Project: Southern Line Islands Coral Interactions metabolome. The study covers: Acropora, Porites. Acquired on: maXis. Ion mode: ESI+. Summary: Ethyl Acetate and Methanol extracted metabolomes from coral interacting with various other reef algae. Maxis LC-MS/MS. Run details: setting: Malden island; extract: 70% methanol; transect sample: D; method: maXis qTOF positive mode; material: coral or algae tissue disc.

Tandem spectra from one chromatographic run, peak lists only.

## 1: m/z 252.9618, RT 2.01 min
• 99.0455   25
• 121.0689   33
• 134.9395   30
• 135.1245   25
• 147.1572   31
• 152.9547   25
• 160.9052   28
• 165.9044   20
• 166.9751   29
• 180.9190   17
• 184.9271   20
• 184.9650   21
• 185.0435   18
• 186.1036   23
• 187.0552   10
• 198.9301   75
• 199.9299   25
• 200.9133   25
• 201.9245   20
• 213.9254   24
• 216.9404   100
• 217.9229   17
• 218.9304   28
• 219.2652   25
• 220.9306   21
• 229.0235   29
• 234.0264   11
• 234.9478   13
• 235.2520   11
• 235.7315   18
• 235.9394   26
• 236.2483   10
• 236.9538   43
• 243.1692   15
• 244.1354   25
• 250.8578   15

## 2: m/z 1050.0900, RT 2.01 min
• 129.0565   100
• 130.0530   53
• 130.1166   10
• 141.8152   6
• 462.2652   5
• 674.9142   5
• 687.6862   6
• 754.1038   32
• 864.5479   24
• 943.9741   38

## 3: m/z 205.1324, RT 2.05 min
• 97.9590   100
• 120.9522   87
• 123.9525   50
• 126.9710   32
• 138.9606   41
• 142.9290   59
• 148.9444   52
• 150.9405   5
• 156.9733   96
• 159.0298   41
• 174.9798   43
• 184.9704   51

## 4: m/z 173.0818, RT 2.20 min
• 92.9063   35
• 120.9493   19
• 121.8674   42
• 121.9421   31
• 134.9441   43
• 135.9540   40
• 136.9305   40
• 138.9479   100
• 146.9666   17
• 154.9872   29
• 156.9608   53
• 157.0980   13
• 157.9735   42
• 163.9083   21
• 169.9485   8

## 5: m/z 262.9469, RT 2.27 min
• 87.9069   26
• 136.9816   32
• 140.9584   53
• 146.9906   39
• 149.0610   29
• 152.9177   44
• 175.9236   17
• 176.9864   24
• 191.0834   6
• 198.9315   100
• 200.9498   51
• 204.8708   19
• 216.9489   28
• 218.9381   40
• 221.9048   32
• 232.9527   15
• 234.9467   38
• 239.9334   36

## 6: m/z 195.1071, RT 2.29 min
• 99.9466   30
• 101.9502   31
• 110.0072   37
• 110.0218   11
• 111.9087   23
• 116.9328   23
• 120.9548   31
• 122.9638   20
• 133.9653   23
• 136.9721   32
• 138.9513   29
• 138.9709   32
• 140.9582   32
• 144.9608   16
• 152.9544   25
• 156.9596   38
• 158.9742   20
• 167.0314   35
• 174.9738   100

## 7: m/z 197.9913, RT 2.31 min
• 106.9972   38
• 115.0594   28
• 116.9296   40
• 116.9749   32
• 117.9380   26
• 118.9648   26
• 120.9528   17
• 136.9723   29
• 137.0631   27
• 138.9510   63
• 139.9465   33
• 140.9277   23
• 148.0251   29
• 150.9581   34
• 152.9496   33
• 153.0875   32
• 154.9456   31
• 155.9748   28
• 156.0792   43
• 156.9611   100
• 158.9718   86
• 159.1401   10
• 161.9950   38
• 163.0582   29
• 164.9775   12
• 174.9736   59
• 176.9822   53
• 180.9188   23
• 180.9450   36
• 192.9920   27
• 193.9471   48
• 194.9935   20
• 197.9926   27

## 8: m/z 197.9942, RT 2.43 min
• 48.9820   29
• 96.9394   68
• 116.9417   28
• 116.9761   25
• 120.9501   54
• 134.9418   23
• 138.9500   33
• 138.9665   26
• 139.9490   44
• 140.9585   24
• 142.8672   19
• 154.9798   23
• 156.9598   81
• 160.9102   24
• 172.9193   28
• 174.9722   100
• 175.9607   8
• 177.9729   24
• 177.9915   34
• 178.9247   19
• 186.0276   8
• 194.9770   24

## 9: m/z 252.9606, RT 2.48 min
• 104.9565   29
• 116.9351   20
• 119.0886   22
• 130.0053   25
• 134.9417   24
• 137.1471   29
• 138.9641   57
• 153.0162   25
• 154.9797   20
• 165.9171   17
• 176.9441   12
• 183.1827   33
• 183.9161   27
• 186.9217   20
• 198.9274   53
• 199.9270   24
• 201.9131   27
• 215.7983   24
• 215.8978   10
• 216.9387   100
• 229.0746   31
• 234.9432   95
• 239.2310   4

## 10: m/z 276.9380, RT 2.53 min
• 133.9772   46
• 135.0553   46
• 141.1147   44
• 145.1027   45
• 159.9701   45
• 169.1298   55
• 182.9299   45
• 182.9514   49
• 184.9382   12
• 194.9078   44
• 194.9355   48
• 202.7997   16
• 202.9471   46
• 210.9436   43
• 212.9242   52
• 216.9405   39
• 225.8990   41
• 230.9465   47
• 233.9141   42
• 234.9488   41
• 237.1825   14
• 239.9339   34
• 242.0689   34
• 246.9269   47
• 248.9409   100
• 261.0761   32
• 271.0554   32
• 275.1438   9

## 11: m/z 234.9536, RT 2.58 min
• 104.9566   54
• 113.9585   59
• 120.9507   59
• 133.1031   55
• 134.9418   38
• 136.9188   64
• 136.9770   64
• 155.9924   64
• 161.9546   63
• 166.9623   42
• 168.0751   58
• 168.9244   64
• 168.9820   51
• 178.9194   37
• 180.9189   79
• 198.9293   100
• 200.9951   38
• 203.0915   14
• 203.9660   61
• 215.9505   51
• 216.9461   49

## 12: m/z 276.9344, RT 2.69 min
• 115.9659   100
• 116.9243   42
• 134.9399   48
• 140.9135   45
• 149.0221   46
• 173.9413   57
• 182.9134   41
• 183.9323   37
• 190.9129   51
• 198.9292   38
• 216.9481   44
• 230.9309   33
• 231.8907   54
• 234.9459   73
• 244.9600   42

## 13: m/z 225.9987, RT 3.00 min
• 98.9622   29
• 104.0105   41
• 105.9539   50
• 113.9371   100
• 118.9604   51
• 120.9546   47
• 126.9687   34
• 131.9550   48
• 134.9393   54
• 136.9210   34
• 137.9710   47
• 138.9732   38
• 156.9761   80
• 161.9342   33
• 163.9387   39
• 166.9561   85
• 168.9793   38
• 169.1501   20
• 170.9669   44
• 174.9865   40
• 178.9086   39
• 186.9189   48
• 200.0339   5
• 201.0344   41
• 201.1586   10
• 214.9016   28

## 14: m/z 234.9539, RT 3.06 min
• 75.0227   5
• 104.9586   35
• 104.9790   32
• 117.9295   53
• 121.9553   32
• 122.9707   37
• 133.1697   26
• 133.9011   20
• 135.0251   47
• 138.9572   41
• 140.9586   37
• 140.9799   38
• 142.9386   26
• 156.9730   38
• 161.9597   40
• 166.9572   35
• 170.9515   38
• 170.9697   44
• 174.8746   32
• 174.9931   44
• 178.0473   26
• 178.9567   26
• 179.9058   6
• 180.9217   27
• 182.9136   28
• 184.9705   36
• 194.1026   41
• 198.9286   32
• 199.9305   36
• 212.9369   46
• 214.9427   21
• 216.9372   100
• 217.9382   32
• 218.9206   26
• 234.9521   21

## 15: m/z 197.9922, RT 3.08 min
• 87.9387   42
• 98.9385   34
• 98.9722   27
• 106.9911   27
• 116.9330   25
• 116.9759   57
• 120.9536   51
• 121.1062   28
• 122.9496   27
• 138.9517   47
• 138.9712   28
• 139.9466   25
• 152.9498   9
• 156.9618   63
• 158.9695   55
• 172.9742   29
• 173.0004   35
• 174.9694   100
• 175.9659   20
• 176.9805   35

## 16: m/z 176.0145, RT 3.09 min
• 92.9005   27
• 106.9972   52
• 120.9530   40
• 122.9440   49
• 122.9554   49
• 123.1274   12
• 134.0347   9
• 135.8890   28
• 138.9662   100
• 142.9840   53
• 146.0607   46
• 148.9566   36
• 156.9618   93
• 157.9623   45
• 158.9688   55

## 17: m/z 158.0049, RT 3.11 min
• 49.9858   37
• 88.9550   100
• 103.0526   38
• 106.9601   32
• 120.9441   30
• 126.9642   37
• 128.9092   29
• 134.9400   34
• 135.9493   33
• 142.9833   45
• 152.9521   27

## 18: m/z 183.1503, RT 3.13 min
• 97.9568   28
• 98.9601   19
• 98.9739   18
• 101.9281   22
• 101.9442   20
• 104.9583   22
• 107.0464   21
• 113.9688   20
• 115.9641   27
• 116.9693   24
• 117.9767   25
• 120.9592   23
• 120.9854   18
• 122.9725   36
• 126.9662   100
• 127.9706   20
• 132.9788   20
• 133.9813   22
• 134.0044   22
• 141.0716   21
• 169.8961   21

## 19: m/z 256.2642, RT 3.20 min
• 65.0070   41
• 124.9983   13
• 132.1036   41
• 135.0827   45
• 135.9562   39
• 165.8914   39
• 170.9617   24
• 177.9116   71
• 184.9079   30
• 191.9206   44
• 193.9664   29
• 198.9133   36
• 200.9243   28
• 212.1241   21
• 217.9405   26
• 221.9225   49
• 232.9556   39
• 234.9355   30
• 234.9474   41
• 235.9421   27
• 236.9505   100
• 252.9447   33

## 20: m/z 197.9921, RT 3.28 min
• 106.9890   47
• 113.9414   32
• 116.9806   37
• 117.0385   11
• 119.0821   31
• 121.0623   18
• 124.1166   27
• 125.0029   28
• 134.9475   27
• 137.9641   40
• 138.9495   58
• 139.9395   37
• 140.9588   36
• 146.1449   12
• 151.1092   32
• 153.1147   27
• 153.9779   21
• 155.1706   14
• 156.9622   100
• 158.0085   35
• 158.9520   23
• 158.9720   28
• 162.9388   38
• 165.0467   31
• 168.9630   32
• 170.9592   33
• 174.9759   59
• 175.9738   53
• 176.0134   28
• 176.9806   72

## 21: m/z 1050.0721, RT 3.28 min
• 129.0511   100
• 426.8618   35
• 434.7023   21
• 564.6396   60
• 695.7736   5
• 803.7462   35
• 814.5938   38
• 842.3890   23
• 844.0072   39
• 877.0989   27
• 922.0156   36
• 943.9718   29

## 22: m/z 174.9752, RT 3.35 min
• 57.0071   22
• 92.9216   17
• 101.9806   25
• 106.9911   51
• 109.1013   32
• 116.9750   29
• 118.9323   37
• 120.9420   10
• 128.0724   30
• 130.0031   25
• 130.9648   32
• 133.9311   22
• 133.9840   29
• 134.9372   41
• 134.9557   26
• 136.9375   32
• 138.9560   26
• 143.9445   12
• 155.0245   20
• 156.9628   100
• 157.9614   19
• 158.9678   42
• 158.9949   34
• 159.9699   10
• 161.0113   17
• 166.9598   25
• 172.8199   19
• 174.9731   72

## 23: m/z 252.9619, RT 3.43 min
• 112.0058   15
• 138.9665   50
• 139.0087   32
• 140.0949   16
• 149.9103   41
• 152.9522   52
• 156.9733   33
• 170.9644   42
• 188.9709   29
• 198.9249   39
• 199.1033   9
• 200.9189   31
• 200.9753   30
• 216.9383   39
• 217.9351   43
• 218.9323   42
• 234.9529   100
• 235.9393   17
• 237.2925   14
• 239.8965   29
• 250.8640   40

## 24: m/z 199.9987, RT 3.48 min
• 63.0419   28
• 71.0262   4
• 93.0674   25
• 100.9421   36
• 106.9931   34
• 120.9354   37
• 120.9507   31
• 122.9464   12
• 124.9984   10
• 134.9428   35
• 138.9545   39
• 138.9658   31
• 140.9609   33
• 156.8885   39
• 156.9726   100
• 157.9634   29
• 158.9545   37
• 158.9720   26
• 159.9598   36
• 174.9750   30
• 175.9896   30
• 176.9812   33
• 182.9081   36
• 183.0400   31
• 190.8717   39
• 192.9783   26
• 193.0004   33

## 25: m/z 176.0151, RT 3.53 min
• 88.0581   22
• 94.9023   30
• 100.9580   27
• 106.0645   22
• 106.9601   24
• 116.9286   46
• 120.9331   21
• 122.9463   26
• 124.9716   31
• 130.0665   35
• 135.1035   36
• 138.9494   78
• 139.9512   24
• 140.9608   51
• 142.9813   39
• 156.9593   100
• 157.9640   30
• 160.9151   24
• 166.9518   27

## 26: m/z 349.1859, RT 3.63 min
• 136.9235   17
• 183.1559   12
• 186.8892   12
• 195.1160   11
• 206.0778   16
• 247.0862   10
• 255.8984   15
• 257.8954   12
• 262.8702   13
• 273.1204   9
• 283.1106   11
• 287.2177   10
• 291.0046   11
• 291.8915   13
• 295.3702   13
• 322.1212   16
• 325.2006   13
• 330.0315   12
• 349.1849   100

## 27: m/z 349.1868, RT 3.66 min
• 142.9146   30
• 157.0528   54
• 164.9187   34
• 172.9348   38
• 238.8832   43
• 239.0278   36
• 244.9257   32
• 260.8923   40
• 261.8834   32
• 263.2960   24
• 263.9844   30
• 264.2431   19
• 265.2341   22
• 303.8689   19
• 316.8097   35
• 338.8943   43
• 349.1819   100

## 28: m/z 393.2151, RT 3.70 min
• 120.0788   7
• 129.1014   11
• 140.1420   11
• 143.9372   9
• 149.0227   23
• 151.1140   12
• 156.0743   9
• 159.0272   8
• 205.0389   11
• 209.9817   12
• 212.1358   8
• 214.9162   9
• 221.0636   15
• 226.9737   6
• 263.0959   10
• 272.1209   11
• 278.1392   13
• 302.8844   10
• 304.1118   6
• 306.0134   7
• 326.1665   11
• 334.9050   15
• 356.8262   7
• 361.9312   2
• 363.8003   9
• 370.7921   10
• 370.8573   9
• 374.8580   12
• 393.2094   100

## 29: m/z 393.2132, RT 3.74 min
• 133.9792   24
• 137.0793   29
• 149.0234   100
• 155.9822   48
• 164.9595   4
• 205.1356   28
• 212.1183   35
• 213.0643   23
• 224.8526   26
• 228.8696   34
• 229.1527   41
• 237.0532   22
• 256.2738   25
• 261.9863   31
• 279.0991   31
• 280.8575   28
• 283.8675   22
• 285.1667   22
• 296.2152   35
• 297.0276   23
• 306.8702   51
• 309.3857   31
• 311.1666   32
• 312.2454   33
• 320.3762   21
• 335.1488   25
• 336.8855   42
• 363.1056   37
• 373.9142   23
• 393.2088   98

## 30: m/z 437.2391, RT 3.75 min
• 169.0491   27
• 206.1117   27
• 214.9219   20
• 253.1260   26
• 257.9716   22
• 264.3206   10
• 283.9983   20
• 302.8495   20
• 310.8788   26
• 316.8732   21
• 329.1890   26
• 334.8792   18
• 347.2326   19
• 360.8525   29
• 363.2346   20
• 367.1827   26
• 372.4224   29
• 435.1999   28
• 437.2337   100

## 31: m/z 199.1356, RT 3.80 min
• 96.9353   72
• 118.0937   57
• 120.9529   87
• 122.9490   39
• 122.9639   53
• 123.0773   58
• 125.0317   39
• 132.0831   29
• 138.9563   54
• 139.9653   53
• 140.8923   17
• 140.9566   89
• 142.0736   52
• 143.0027   11
• 152.9546   24
• 154.9871   34
• 156.9620   52
• 158.9681   32
• 174.9684   57
• 174.9902   43
• 176.9754   100
• 181.0687   26
• 182.0798   30
• 182.0986   16
• 192.9892   36

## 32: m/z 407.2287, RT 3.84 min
• 107.9671   22
• 123.1165   43
• 156.1019   27
• 164.9957   29
• 220.1652   18
• 224.1314   23
• 224.8918   29
• 224.9187   40
• 225.0202   28
• 231.1067   15
• 232.8953   18
• 249.9352   18
• 272.7882   33
• 273.1071   34
• 282.0802   34
• 283.1878   24
• 299.3378   43
• 315.2003   34
• 324.2108   27
• 327.1382   47
• 332.8616   12
• 333.2684   18
• 336.2071   23
• 341.2401   31
• 346.0402   27
• 350.0653   21
• 350.3893   34
• 353.9339   17
• 359.2520   14
• 370.9843   25
• 375.0397   34
• 379.1017   17
• 405.1779   31
• 405.2059   13
• 407.2289   100

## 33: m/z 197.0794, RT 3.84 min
• 106.9912   34
• 120.9513   44
• 127.0384   29
• 136.9725   17
• 138.9535   81
• 155.9030   44
• 156.9619   71
• 158.9529   58
• 158.9697   74
• 160.9937   35
• 163.0406   31
• 172.9691   25
• 174.9751   100
• 175.0853   10
• 176.9787   31
• 180.9352   22
• 191.9486   53
• 192.9757   35
• 195.0915   27

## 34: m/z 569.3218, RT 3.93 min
• 97.1159   20
• 129.0993   23
• 131.0332   20
• 215.0537   17
• 270.9210   9
• 271.8915   17
• 300.8860   21
• 329.0489   22
• 331.6644   30
• 356.9019   20
• 374.8470   20
• 384.8470   22
• 388.9459   15
• 392.8653   16
• 397.1335   29
• 428.7147   30
• 434.9684   26
• 444.8241   16
• 450.8175   19
• 456.8213   10
• 464.8581   17
• 482.9904   28
• 494.8506   22
• 495.9581   24
• 512.2280   17
• 524.0159   14
• 538.9788   20
• 548.7772   12
• 561.1741   13
• 566.0931   25
• 567.3486   12
• 569.3149   100

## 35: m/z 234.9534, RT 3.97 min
• 100.9902   55
• 104.9118   73
• 104.9526   20
• 109.1013   61
• 128.9568   71
• 129.0269   71
• 132.9035   57
• 136.9212   65
• 151.9276   76
• 155.0542   63
• 156.9756   90
• 158.9897   67
• 166.9752   84
• 168.9226   55
• 168.9899   92
• 184.9678   100
• 198.9323   94
• 204.0287   57
• 210.9174   78
• 216.9477   67
• 217.9500   86

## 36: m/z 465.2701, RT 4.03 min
• 123.0810   49
• 128.9816   36
• 136.0747   33
• 181.9833   31
• 185.1220   37
• 194.9408   49
• 199.1595   41
• 203.1453   44
• 207.0217   30
• 213.9225   25
• 226.1500   34
• 267.1697   29
• 288.9236   28
• 304.0767   28
• 304.2057   22
• 318.2143   33
• 319.2397   32
• 320.8257   39
• 332.9303   31
• 337.2471   56
• 341.2361   35
• 347.9010   24
• 369.0620   30
• 369.8846   37
• 377.0116   39
• 383.8361   36
• 396.8357   24
• 404.9892   28
• 410.8501   40
• 412.2753   24
• 419.0235   43
• 430.8686   23
• 443.8084   25
• 446.8282   54
• 463.2370   25
• 465.2653   100

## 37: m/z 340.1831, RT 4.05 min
• 74.8847   83
• 107.9648   62
• 113.0592   65
• 113.0952   92
• 129.1013   72
• 133.0868   52
• 151.9690   80
• 185.1055   63
• 188.1098   80
• 196.1374   87
• 210.9604   72
• 232.9313   57
• 235.8963   77
• 238.9292   100
• 247.0264   25
• 251.1255   52
• 256.9146   88
• 257.9045   32
• 257.9301   70
• 260.8471   67
• 261.8832   72
• 266.9937   65
• 274.8791   55
• 280.9076   77
• 285.0256   58
• 295.0141   62
• 299.9471   33
• 301.0684   77
• 321.3852   90
• 328.9724   73
• 338.1324   45

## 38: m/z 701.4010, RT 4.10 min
• 135.0021   28
• 360.0751   13
• 418.9140   19
• 464.8111   16
• 485.9169   19
• 487.3175   25
• 506.8325   20
• 512.7599   36
• 535.8461   20
• 536.8555   20
• 537.7275   18
• 542.8210   16
• 545.4488   12
• 547.9463   9
• 550.8029   20
• 558.8288   19
• 564.8344   17
• 585.9885   22
• 612.7772   16
• 625.0568   16
• 630.6724   27
• 635.0535   6
• 688.2560   16
• 694.3420   14
• 701.3953   100

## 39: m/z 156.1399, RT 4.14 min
• 97.9570   32
• 115.9664   33
• 116.0007   30
• 116.9300   34
• 117.9336   30
• 124.9738   26
• 133.9769   100

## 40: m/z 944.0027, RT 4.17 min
• 50.9770   5
• 129.0562   37
• 413.2500   25
• 537.8329   25
• 578.7255   22
• 599.0149   7
• 635.0526   41
• 635.1780   22
• 693.7067   23
• 736.7422   29
• 738.6829   46
• 783.1600   49
• 800.6739   27
• 800.7753   29
• 807.8536   28
• 819.8397   14
• 828.7883   45
• 832.2183   44
• 860.9699   19
• 885.8090   21
• 909.3019   25
• 943.9926   100
